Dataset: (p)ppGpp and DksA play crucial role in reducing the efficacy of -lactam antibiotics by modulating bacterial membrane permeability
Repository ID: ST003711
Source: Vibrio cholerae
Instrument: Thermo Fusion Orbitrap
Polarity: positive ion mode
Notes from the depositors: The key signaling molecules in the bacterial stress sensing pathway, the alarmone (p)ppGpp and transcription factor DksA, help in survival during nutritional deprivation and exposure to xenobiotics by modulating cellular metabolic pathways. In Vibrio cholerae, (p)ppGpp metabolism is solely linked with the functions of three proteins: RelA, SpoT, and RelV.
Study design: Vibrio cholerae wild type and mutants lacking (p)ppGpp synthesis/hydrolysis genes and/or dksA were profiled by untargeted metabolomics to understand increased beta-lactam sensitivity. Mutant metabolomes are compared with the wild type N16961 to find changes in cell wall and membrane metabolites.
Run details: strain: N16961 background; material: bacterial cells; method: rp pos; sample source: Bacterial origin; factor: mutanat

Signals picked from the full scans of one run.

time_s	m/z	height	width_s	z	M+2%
72	373.1054	3.2e4	34	-	-
72	695.1335	2.1e4	14	-	-
72	711.1285	2.0e4	11	-	-
72	137.0459	1.7e4	25	-	-
72	217.1295	1.3e4	12	-	-
72	192.1594	1.3e4	12	-	-
72	375.2240	8.1e3	16	-	-
72	171.1016	5.3e3	66	-	-
72	128.1152	5.1e3	18	-	-
72	199.0200	4.8e3	7	-	-
72	377.1669	3.9e3	9	-	-
74	211.0689	4.1e4	11	-	-
74	205.0707	1.9e4	9	-	-
74	217.0819	1.9e4	12	-	-
74	214.9976	1.6e4	7	-	-
74	196.9870	1.5e4	9	-	-
74	504.0616	1.4e4	9	-	-
74	187.0601	1.1e4	7	-	-
74	212.9593	1.1e4	7	-	-
74	243.9778	8.7e3	7	-	-
74	183.1016	8.1e3	48	-	-
74	733.1102	7.4e3	14	-	-
74	320.1454	6.2e3	9	-	-
74	225.1837	4.9e3	41	-	-
74	86.0966	4.7e3	19	-	-
75	261.0371	2.5e4	9	-	-
75	349.0675	2.2e4	18	-	-
75	382.1722	1.9e4	11	-	-
75	158.0448	1.9e4	9	-	-
75	306.3004	1.4e4	25	-	-
75	240.1078	1.3e4	7	-	-
75	149.0961	7.1e3	172	-	-
75	237.1848	6.3e3	34	-	-
75	498.0451	5.3e3	7	-	-
77	134.0449	1.5e4	9	-	-
77	193.0288	7.3e3	11	-	-
77	271.0902	7.2e3	11	-	-
77	214.0113	6.8e3	7	-	-
77	172.9770	5.6e3	117	-	-
77	321.3194	4.6e3	18	-	-
